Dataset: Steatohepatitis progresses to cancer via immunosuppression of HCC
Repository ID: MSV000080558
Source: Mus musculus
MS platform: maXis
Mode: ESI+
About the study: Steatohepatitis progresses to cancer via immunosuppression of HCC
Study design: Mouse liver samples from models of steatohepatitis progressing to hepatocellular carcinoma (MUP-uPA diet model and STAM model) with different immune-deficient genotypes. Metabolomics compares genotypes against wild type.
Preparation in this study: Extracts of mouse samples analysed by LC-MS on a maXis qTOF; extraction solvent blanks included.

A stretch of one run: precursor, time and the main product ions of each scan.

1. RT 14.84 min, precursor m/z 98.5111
(77.997;14), (81.957;7), (86.006;18), (87.003;100), (90.947;20), (96.009;64), (96.112;4), (97.010;15)

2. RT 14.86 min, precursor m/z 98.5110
(77.996;7), (82.994;4), (86.007;7), (87.003;100), (88.011;5), (89.939;3), (95.011;3), (96.008;76), (97.009;12)

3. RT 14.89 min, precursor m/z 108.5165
(77.997;20), (86.005;9), (87.003;100), (96.008;50), (99.012;5), (99.942;3), (105.015;9)

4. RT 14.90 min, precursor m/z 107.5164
(82.979;8), (84.014;41), (86.004;37), (86.023;11), (87.001;19), (88.944;7), (93.019;100), (94.021;9), (95.008;17), (95.030;11), (96.011;8), (97.967;7), (100.014;7), (104.848;4)

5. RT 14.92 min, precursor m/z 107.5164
(76.999;35), (81.999;12), (84.012;13), (86.006;84), (86.120;9), (87.004;27), (89.052;7), (93.019;100), (94.900;12), (95.011;59), (95.028;14), (96.025;14), (96.953;12), (98.013;9), (102.026;33), (105.029;24)

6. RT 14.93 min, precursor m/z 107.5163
(75.010;11), (77.000;46), (82.971;6), (84.013;12), (85.006;12), (86.006;40), (88.951;11), (93.019;100), (95.009;20), (96.008;16), (97.005;7), (102.024;11), (104.016;11), (105.028;22)

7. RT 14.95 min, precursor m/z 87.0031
(74.938;2), (76.999;2), (77.998;13), (78.998;2), (82.981;1), (82.998;1), (84.959;4), (85.007;1), (87.003;100)

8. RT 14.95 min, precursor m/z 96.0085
(77.997;10), (86.005;14), (87.003;100), (90.944;10), (93.020;3), (96.008;43)

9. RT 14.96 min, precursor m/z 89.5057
(77.997;13), (86.005;9), (87.003;100)

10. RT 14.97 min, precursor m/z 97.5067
(77.998;21), (82.995;4), (86.004;7), (87.003;100), (88.002;4), (90.947;20), (93.019;6), (95.011;7)

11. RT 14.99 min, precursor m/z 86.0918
(74.937;35), (77.996;100), (84.011;61)
